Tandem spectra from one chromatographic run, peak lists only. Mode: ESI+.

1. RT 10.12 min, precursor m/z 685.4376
	685.437: 100

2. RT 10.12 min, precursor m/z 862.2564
	223.046: 9
	225.026: 10
	226.931: 12
	237.062: 55
	239.076: 8
	284.997: 20
	297.072: 8
	299.049: 30
	341.008: 13
	355.062: 100
	356.061: 25
	357.060: 14
	359.019: 42
	360.021: 8
	371.092: 26
	373.076: 9
	429.082: 29
	445.115: 13

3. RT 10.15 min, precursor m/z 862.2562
	223.045: 12
	237.063: 50
	238.063: 10
	281.037: 12
	284.996: 17
	297.068: 11
	299.049: 32
	300.051: 7
	355.061: 100
	356.061: 40
	357.059: 17
	359.020: 23
	360.016: 13
	371.093: 38
	372.093: 9
	415.030: 9
	429.082: 23
	445.116: 13

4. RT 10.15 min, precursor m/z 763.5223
	90.944: 4
	101.039: 100
	102.040: 8
	102.096: 14
	216.902: 9
	225.023: 7
	226.936: 27
	355.062: 6
	559.514: 6
	565.412: 15
	566.408: 7

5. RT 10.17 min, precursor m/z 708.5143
	439.199: 17
	495.263: 84
	496.266: 24
	497.268: 6
	551.327: 100
	552.330: 40
	607.391: 92
	608.394: 43
	609.397: 9
	663.453: 77
	664.459: 34
	665.466: 8

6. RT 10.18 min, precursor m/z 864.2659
	223.046: 14
	237.062: 61
	238.064: 11
	281.037: 9
	284.995: 18
	299.050: 34
	300.050: 12
	341.008: 9
	355.061: 100
	356.062: 33
	357.056: 16
	359.018: 31
	360.021: 13
	371.092: 38
	372.094: 9
	429.081: 23
	430.085: 13
	445.114: 12

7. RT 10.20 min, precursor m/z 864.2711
	223.047: 18
	237.062: 73
	238.064: 12
	281.038: 14
	284.996: 20
	299.047: 39
	300.049: 16
	341.007: 13
	355.060: 100
	356.061: 37
	357.059: 22
	359.019: 35
	360.019: 11
	371.094: 31
	372.093: 12
	373.085: 12
	429.081: 22
	445.115: 12

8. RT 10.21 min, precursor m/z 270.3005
	83.051: 3
	134.976: 2
	186.200: 23
	187.203: 6
	226.236: 15
	268.250: 3
	270.300: 100

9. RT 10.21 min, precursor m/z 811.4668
	158.942: 2
	226.936: 6
	336.918: 2
	362.922: 2
	474.862: 2
	541.021: 2
	555.222: 15
	556.214: 5
	583.252: 7
	584.255: 3
	809.452: 3
	811.465: 100

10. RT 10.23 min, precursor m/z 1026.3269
	226.933: 7
	355.060: 10
	356.062: 7
	433.064: 7
	434.072: 7
	467.099: 27
	468.101: 7
	507.094: 23
	508.092: 11
	509.093: 8
	541.119: 100
	542.123: 47
	543.116: 24
	615.140: 20
	616.137: 16
	617.147: 12
	1023.231: 8
	1024.219: 7

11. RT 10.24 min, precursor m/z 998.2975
	223.046: 13
	281.036: 14
	284.996: 14
	299.050: 28
	341.007: 10
	355.060: 100
	356.061: 30
	357.059: 19
	359.019: 32
	360.021: 11
	371.093: 54
	372.093: 20
	373.091: 12
	429.083: 40
	430.085: 14
	431.080: 13
	445.114: 20
	446.115: 9

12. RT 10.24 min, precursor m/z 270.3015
	186.201: 30
	187.205: 8
	226.234: 11
	254.235: 3
	270.301: 100

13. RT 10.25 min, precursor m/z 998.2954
	223.045: 17
	281.038: 13
	284.996: 14
	297.070: 9
	299.049: 37
	341.006: 9
	355.060: 100
	356.061: 31
	357.059: 22
	359.020: 36
	360.020: 12
	371.092: 60
	372.093: 19
	373.089: 10
	429.083: 43
	430.083: 18
	431.082: 10
	445.115: 21

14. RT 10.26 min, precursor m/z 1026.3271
	355.062: 13
	371.093: 8
	429.086: 8
	433.069: 11
	467.098: 29
	468.095: 8
	507.090: 36
	508.088: 12
	509.089: 8
	541.120: 100
	542.120: 47
	543.120: 32
	544.119: 9
	581.111: 10
	615.142: 23
	616.141: 18
	617.137: 11
	1023.224: 6

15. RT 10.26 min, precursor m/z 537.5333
	281.281: 13
	282.266: 100
	283.269: 21
	299.293: 18
	300.297: 4

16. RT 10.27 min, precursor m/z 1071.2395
	433.070: 13
	467.096: 21
	468.099: 9
	507.092: 34
	508.093: 19
	541.118: 100
	542.119: 48
	543.118: 26
	544.117: 9
	581.112: 19
	615.138: 26
	616.139: 16
	617.138: 10
	1003.253: 71
	1004.251: 71
	1005.252: 54
	1006.251: 32
	1007.252: 16

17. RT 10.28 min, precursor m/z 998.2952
	223.045: 14
	281.037: 11
	284.996: 10
	299.049: 34
	300.049: 9
	341.007: 9
	355.060: 100
	356.061: 35
	357.058: 20
	359.019: 33
	360.019: 11
	371.092: 53
	372.093: 18
	373.088: 11
	429.083: 37
	430.083: 17
	445.114: 22
	446.115: 9

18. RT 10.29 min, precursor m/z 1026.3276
	355.059: 15
	433.070: 8
	467.096: 25
	468.096: 12
	469.099: 8
	507.089: 28
	508.090: 9
	509.087: 9
	541.119: 100
	542.120: 52
	543.117: 40
	544.121: 10
	581.110: 11
	582.116: 7
	615.139: 30
	616.140: 18
	617.137: 11
	1023.220: 7

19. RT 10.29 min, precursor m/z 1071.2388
	433.070: 9
	467.097: 21
	468.098: 9
	507.090: 37
	508.090: 17
	541.118: 100
	542.120: 48
	543.118: 32
	544.118: 9
	581.112: 14
	615.138: 32
	616.140: 17
	617.139: 11
	1003.251: 75
	1004.251: 72
	1005.250: 62
	1006.249: 35
	1007.249: 14

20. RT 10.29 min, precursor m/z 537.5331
	281.281: 18
	282.265: 100
	283.269: 19
	299.293: 15
	300.294: 5

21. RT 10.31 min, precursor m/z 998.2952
	223.045: 15
	281.038: 11
	284.996: 13
	297.069: 9
	299.049: 29
	341.008: 12
	355.060: 100
	356.060: 36
	357.058: 20
	359.020: 33
	360.020: 11
	371.093: 47
	372.092: 16
	373.086: 11
	429.083: 36
	430.083: 15
	431.081: 9
	445.113: 20

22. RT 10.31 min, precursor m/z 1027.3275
	226.934: 7
	355.058: 9
	359.043: 9
	371.089: 8
	433.070: 12
	467.096: 37
	468.100: 13
	507.090: 30
	508.096: 15
	541.118: 100
	542.118: 59
	543.115: 39
	545.118: 6
	581.118: 14
	582.113: 7
	615.141: 28
	616.136: 20
	617.142: 20

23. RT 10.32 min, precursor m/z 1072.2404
	433.069: 10
	467.094: 22
	469.088: 9
	507.092: 40
	508.095: 14
	541.119: 100
	542.120: 61
	543.117: 37
	581.120: 20
	615.139: 28
	616.141: 20
	617.138: 13
	1003.250: 79
	1004.250: 75
	1005.250: 65
	1006.252: 42
	1007.249: 22
	1008.244: 8

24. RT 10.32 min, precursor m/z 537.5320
	281.280: 12
	282.265: 100
	283.270: 20
	299.293: 13
	300.297: 6

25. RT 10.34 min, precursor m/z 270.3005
	184.186: 4
	186.201: 26
	226.231: 11
	227.240: 6
	270.301: 100

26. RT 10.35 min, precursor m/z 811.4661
	158.935: 1
	175.013: 2
	200.933: 2
	226.933: 3
	273.163: 2
	453.278: 1
	497.031: 1
	555.222: 11
	556.224: 3
	559.517: 1
	583.255: 11
	584.247: 1
	710.447: 2
	809.444: 2
	811.467: 100

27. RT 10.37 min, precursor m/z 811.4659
	226.933: 4
	270.852: 2
	284.942: 2
	329.011: 2
	343.216: 2
	371.227: 2
	555.220: 8
	556.244: 2
	583.253: 7
	584.267: 3
	809.564: 2
	811.465: 100

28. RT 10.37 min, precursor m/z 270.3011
	83.051: 3
	186.199: 33
	226.234: 10
	227.240: 7
	229.128: 3
	270.301: 100

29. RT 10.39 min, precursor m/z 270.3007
	97.069: 3
	184.189: 2
	186.200: 38
	187.203: 6
	202.027: 2
	226.234: 10
	230.124: 3
	268.245: 3
	270.300: 100

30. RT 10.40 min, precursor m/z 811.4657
	158.940: 1
	200.928: 1
	226.934: 2
	270.970: 2
	481.307: 2
	507.024: 1
	555.222: 10
	556.222: 3
	557.197: 1
	583.250: 6
	584.259: 3
	809.446: 2
	811.466: 100

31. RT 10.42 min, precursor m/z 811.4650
	90.943: 1
	158.938: 2
	226.936: 2
	320.842: 1
	555.215: 8
	556.221: 4
	557.221: 1
	583.249: 10
	584.259: 2
	585.263: 2
	809.451: 2
	809.585: 2
	811.467: 100

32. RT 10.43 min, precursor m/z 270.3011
	83.055: 3
	102.096: 4
	142.133: 3
	170.170: 3
	186.200: 28
	187.199: 3
	204.040: 5
	226.234: 13
	227.241: 3
	230.120: 3
	268.248: 4
	270.300: 100

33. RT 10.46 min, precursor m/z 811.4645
	158.938: 2
	226.936: 3
	230.974: 1
	273.166: 2
	301.194: 1
	329.014: 1
	555.220: 12
	556.218: 7
	557.209: 1
	583.249: 12
	584.245: 3
	585.248: 1
	809.682: 1
	811.467: 100

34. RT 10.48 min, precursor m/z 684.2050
	149.020: 19
	167.032: 14
	207.012: 12
	221.067: 28
	225.025: 43
	239.079: 59
	284.997: 27
	299.051: 30
	341.008: 42
	355.061: 75
	356.061: 22
	357.059: 14
	359.020: 100
	360.021: 40
	361.018: 28
	429.083: 68
	430.085: 29
	431.079: 12

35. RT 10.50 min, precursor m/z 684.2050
	147.040: 12
	149.020: 21
	167.032: 16
	221.066: 32
	225.025: 38
	239.079: 49
	284.998: 19
	299.050: 27
	341.007: 43
	342.008: 15
	355.060: 71
	356.061: 22
	359.019: 100
	360.021: 31
	361.017: 18
	429.081: 78
	430.084: 24
	431.080: 20

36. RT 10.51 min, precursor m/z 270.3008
	72.044: 3
	186.200: 45
	187.205: 5
	226.235: 19
	268.252: 6
	270.302: 100

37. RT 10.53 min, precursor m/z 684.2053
	149.020: 24
	167.032: 15
	221.065: 27
	225.025: 40
	239.078: 49
	284.996: 19
	299.049: 25
	341.009: 39
	342.009: 13
	355.061: 67
	356.062: 26
	357.056: 12
	359.019: 100
	360.019: 36
	361.017: 20
	429.083: 68
	430.083: 25
	431.082: 14

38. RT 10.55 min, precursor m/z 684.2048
	73.010: 15
	149.019: 22
	167.032: 17
	221.066: 23
	225.025: 33
	239.078: 47
	284.996: 20
	299.049: 25
	341.007: 35
	342.007: 12
	355.061: 56
	356.061: 22
	359.019: 100
	360.021: 35
	361.018: 19
	429.083: 53
	430.083: 26
	431.081: 15

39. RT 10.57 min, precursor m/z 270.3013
	69.034: 3
	85.066: 3
	102.095: 11
	184.185: 4
	186.200: 41
	187.208: 3
	226.235: 12
	268.240: 3
	270.300: 100

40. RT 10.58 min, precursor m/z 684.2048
	73.011: 17
	149.020: 17
	167.032: 19
	207.014: 14
	221.067: 21
	225.025: 32
	239.079: 46
	284.997: 21
	299.049: 21
	341.006: 33
	342.007: 13
	355.060: 51
	356.063: 20
	359.019: 100
	360.021: 35
	361.018: 27
	429.081: 56
	430.083: 25

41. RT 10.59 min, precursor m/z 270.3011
	102.096: 4
	132.958: 4
	148.060: 5
	184.183: 4
	186.199: 18
	187.204: 5
	226.233: 20
	270.301: 100

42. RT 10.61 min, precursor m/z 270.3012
	184.185: 5
	186.200: 19
	226.236: 12
	227.239: 8
	268.245: 4
	270.301: 100

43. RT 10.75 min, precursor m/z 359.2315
	90.943: 19
	158.940: 20
	359.229: 100

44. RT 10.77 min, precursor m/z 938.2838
	223.046: 9
	237.062: 54
	238.065: 13
	284.998: 12
	299.049: 33
	300.050: 8
	341.005: 13
	355.059: 100
	356.060: 22
	357.058: 18
	359.021: 27
	360.018: 11
	371.094: 50
	372.092: 14
	373.086: 11
	429.082: 36
	430.082: 16
	445.121: 14

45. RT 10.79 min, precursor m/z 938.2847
	223.046: 8
	237.063: 44
	281.039: 11
	284.997: 9
	297.072: 7
	299.050: 28
	300.050: 9
	355.061: 100
	356.060: 28
	357.059: 16
	359.020: 32
	360.019: 12
	371.091: 31
	372.094: 11
	429.084: 39
	430.081: 19
	431.081: 8
	445.115: 10

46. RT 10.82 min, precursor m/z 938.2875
	223.046: 10
	237.062: 57
	238.063: 15
	281.037: 12
	284.997: 13
	299.049: 33
	300.051: 9
	341.007: 15
	355.060: 100
	356.060: 28
	357.058: 23
	359.018: 32
	360.021: 15
	371.092: 39
	372.095: 12
	429.082: 40
	430.082: 11
	445.116: 13

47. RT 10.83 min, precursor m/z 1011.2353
	373.064: 17
	447.083: 63
	448.090: 22
	449.080: 13
	467.099: 10
	521.105: 11
	541.116: 42
	542.120: 24
	543.116: 12
	615.137: 7
	616.137: 14
	617.140: 7
	943.248: 94
	944.249: 100
	945.246: 82
	946.238: 45
	947.238: 18
	948.256: 8

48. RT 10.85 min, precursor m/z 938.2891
	167.033: 11
	225.025: 13
	226.935: 11
	237.062: 39
	238.064: 21
	284.996: 20
	299.048: 28
	341.010: 12
	355.060: 100
	356.062: 40
	357.057: 18
	359.018: 37
	360.020: 17
	371.093: 29
	372.093: 19
	429.082: 36
	430.083: 14
	445.115: 13

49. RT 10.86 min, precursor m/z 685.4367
	132.963: 6
	226.939: 6
	359.014: 17
	360.032: 6
	429.080: 6
	617.508: 8
	682.570: 10
	683.462: 5
	683.559: 7
	685.438: 100

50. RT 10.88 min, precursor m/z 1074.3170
	223.044: 9
	284.996: 12
	297.069: 10
	299.049: 33
	341.008: 11
	355.060: 100
	356.062: 26
	357.059: 19
	359.020: 27
	360.021: 8
	371.091: 45
	372.093: 21
	373.088: 11
	429.083: 38
	430.082: 16
	431.081: 8
	445.116: 17
	446.116: 8

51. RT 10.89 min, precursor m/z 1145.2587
	467.097: 22
	469.094: 12
	541.118: 100
	542.121: 49
	543.121: 22
	581.115: 25
	582.110: 20
	583.109: 11
	615.135: 37
	616.140: 23
	617.136: 15
	655.129: 16
	689.156: 10
	1077.269: 56
	1078.271: 80
	1079.269: 69
	1080.263: 37
	1081.257: 20

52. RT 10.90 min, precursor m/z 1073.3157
	223.045: 13
	281.037: 15
	284.996: 11
	297.069: 8
	299.048: 36
	341.007: 10
	355.060: 100
	356.059: 32
	357.058: 22
	359.019: 39
	360.019: 12
	371.092: 53
	372.093: 17
	373.086: 10
	429.082: 30
	430.082: 18
	445.113: 21
	446.115: 10

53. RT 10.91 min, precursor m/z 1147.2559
	467.095: 25
	541.117: 100
	542.120: 40
	543.115: 35
	544.120: 13
	581.113: 44
	582.110: 25
	583.112: 15
	615.138: 34
	616.140: 18
	617.140: 20
	655.131: 17
	1077.269: 78
	1078.266: 77
	1079.270: 67
	1080.272: 42
	1081.273: 24
	1082.271: 13

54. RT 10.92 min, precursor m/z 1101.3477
	239.078: 11
	299.049: 8
	355.059: 16
	371.091: 9
	467.092: 29
	468.099: 16
	469.091: 9
	507.088: 11
	541.117: 100
	542.118: 46
	543.120: 35
	581.111: 25
	582.111: 12
	583.101: 9
	615.134: 29
	616.141: 17
	617.137: 13
	689.162: 8

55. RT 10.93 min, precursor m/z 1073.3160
	223.046: 13
	281.037: 11
	284.998: 16
	299.050: 31
	300.050: 9
	341.006: 10
	355.061: 100
	356.060: 40
	357.058: 21
	359.019: 38
	360.019: 12
	371.092: 49
	372.093: 17
	373.088: 10
	429.082: 38
	430.083: 14
	445.116: 17
	446.115: 8

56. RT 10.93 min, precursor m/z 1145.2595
	467.096: 25
	507.088: 12
	541.118: 100
	542.118: 41
	543.116: 33
	544.117: 10
	581.114: 27
	582.114: 12
	583.109: 11
	615.138: 43
	616.139: 19
	617.138: 10
	655.132: 13
	1077.274: 76
	1078.273: 67
	1079.268: 63
	1080.267: 45
	1081.272: 16

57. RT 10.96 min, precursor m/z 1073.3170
	223.046: 10
	239.079: 9
	281.039: 14
	284.998: 11
	299.050: 31
	300.049: 14
	355.060: 100
	356.059: 31
	357.058: 28
	359.019: 36
	360.020: 7
	371.093: 43
	372.092: 13
	429.083: 33
	430.086: 12
	431.079: 8
	445.114: 19
	503.103: 8

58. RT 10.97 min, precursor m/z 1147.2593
	467.097: 18
	468.098: 20
	469.105: 16
	541.119: 100
	542.121: 59
	543.120: 54
	581.112: 38
	582.116: 30
	615.146: 32
	616.143: 22
	617.145: 21
	655.131: 18
	657.126: 14
	1077.278: 84
	1078.265: 66
	1079.272: 60
	1080.270: 47
	1081.264: 32

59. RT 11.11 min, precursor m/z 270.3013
	84.057: 4
	114.096: 4
	132.961: 4
	186.202: 29
	187.204: 4
	226.237: 31
	270.301: 100

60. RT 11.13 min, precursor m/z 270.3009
	184.187: 4
	186.200: 25
	187.205: 4
	226.236: 16
	230.121: 3
	254.231: 4
	268.221: 3
	268.250: 4
	270.300: 100

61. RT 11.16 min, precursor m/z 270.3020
	69.033: 4
	88.042: 4
	102.096: 4
	186.199: 32
	226.233: 24
	227.241: 8
	254.237: 3
	268.251: 5
	270.302: 100

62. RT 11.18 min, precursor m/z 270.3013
	83.050: 3
	102.096: 3
	184.181: 3
	186.201: 21
	187.203: 9
	204.040: 4
	226.235: 18
	227.235: 5
	230.123: 4
	270.301: 100

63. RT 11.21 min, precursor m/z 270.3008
	97.067: 7
	111.089: 4
	186.200: 35
	187.200: 9
	226.233: 25
	227.239: 6
	268.247: 4
	270.302: 100

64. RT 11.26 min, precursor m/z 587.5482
	90.943: 1
	146.976: 1
	205.020: 1
	383.000: 1
	587.548: 100

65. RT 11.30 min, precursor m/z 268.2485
	102.097: 12
	114.096: 12
	132.956: 11
	186.199: 100
	224.223: 12
	226.235: 82
	227.234: 21
	268.247: 25

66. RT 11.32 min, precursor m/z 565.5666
	90.944: 10
	158.940: 25
	226.932: 35
	281.282: 21
	282.265: 100
	283.270: 22
	299.293: 20
	300.295: 4
	309.315: 24
	310.299: 90
	311.303: 26
	327.325: 26
	328.327: 5
	565.564: 11

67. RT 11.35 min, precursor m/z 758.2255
	149.020: 22
	167.033: 28
	221.065: 28
	225.024: 23
	239.079: 24
	281.039: 32
	299.049: 100
	300.049: 31
	301.047: 19
	341.008: 20
	355.061: 46
	359.020: 58
	360.021: 23
	415.032: 41
	429.084: 41
	503.103: 31
	504.102: 14
	505.097: 17

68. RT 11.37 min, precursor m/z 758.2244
	147.040: 16
	149.019: 25
	167.032: 26
	221.067: 30
	225.026: 29
	239.079: 37
	281.038: 34
	284.998: 14
	299.050: 100
	300.050: 32
	341.010: 26
	355.062: 41
	356.064: 19
	359.020: 59
	360.016: 17
	415.031: 33
	429.082: 36
	503.106: 27

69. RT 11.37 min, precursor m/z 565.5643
	90.943: 7
	158.940: 53
	226.934: 77
	281.279: 17
	282.267: 100
	283.273: 16
	299.292: 16
	300.298: 7
	309.313: 18
	310.298: 97
	311.301: 20
	327.325: 28
	328.330: 6
	562.362: 4
	565.572: 9

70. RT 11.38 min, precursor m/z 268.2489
	97.072: 19
	186.201: 93
	226.234: 100

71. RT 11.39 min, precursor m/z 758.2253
	147.040: 16
	149.019: 31
	167.032: 34
	221.066: 19
	225.025: 24
	239.078: 37
	281.037: 42
	299.049: 100
	300.049: 23
	341.007: 20
	355.063: 35
	356.062: 14
	359.019: 47
	360.021: 19
	415.031: 28
	416.031: 14
	429.084: 23
	503.104: 24

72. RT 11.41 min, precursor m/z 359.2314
	90.943: 24
	158.940: 12
	177.066: 6
	222.961: 6
	226.932: 6
	357.153: 11
	359.233: 100

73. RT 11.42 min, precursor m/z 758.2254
	149.019: 27
	167.033: 24
	221.065: 21
	225.025: 23
	239.078: 34
	281.036: 39
	299.049: 100
	300.050: 33
	341.005: 16
	344.965: 13
	355.059: 37
	359.019: 56
	360.018: 20
	415.029: 32
	416.028: 15
	429.082: 29
	430.082: 15
	503.105: 20

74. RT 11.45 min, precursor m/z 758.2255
	149.019: 27
	167.032: 24
	221.068: 23
	225.027: 32
	239.079: 39
	281.037: 45
	299.048: 100
	300.049: 36
	341.007: 26
	355.061: 39
	359.020: 70
	360.020: 20
	361.018: 15
	415.030: 38
	416.030: 18
	429.082: 22
	503.103: 16
	504.106: 16

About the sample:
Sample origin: Cyanobacteria
MS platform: maXis
Study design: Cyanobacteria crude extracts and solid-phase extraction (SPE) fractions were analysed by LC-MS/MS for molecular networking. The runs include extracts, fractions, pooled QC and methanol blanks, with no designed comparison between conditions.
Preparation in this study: Extracts and SPE fractions; UltiMate 3000 UPLC, Kinetex 1.7 um C18 column (50x2.1 mm), maXis Impact HD Q-TOF with ESI, Bruker.
Method: C18 reversed phase, ESI, maXis Q-TOF
Project: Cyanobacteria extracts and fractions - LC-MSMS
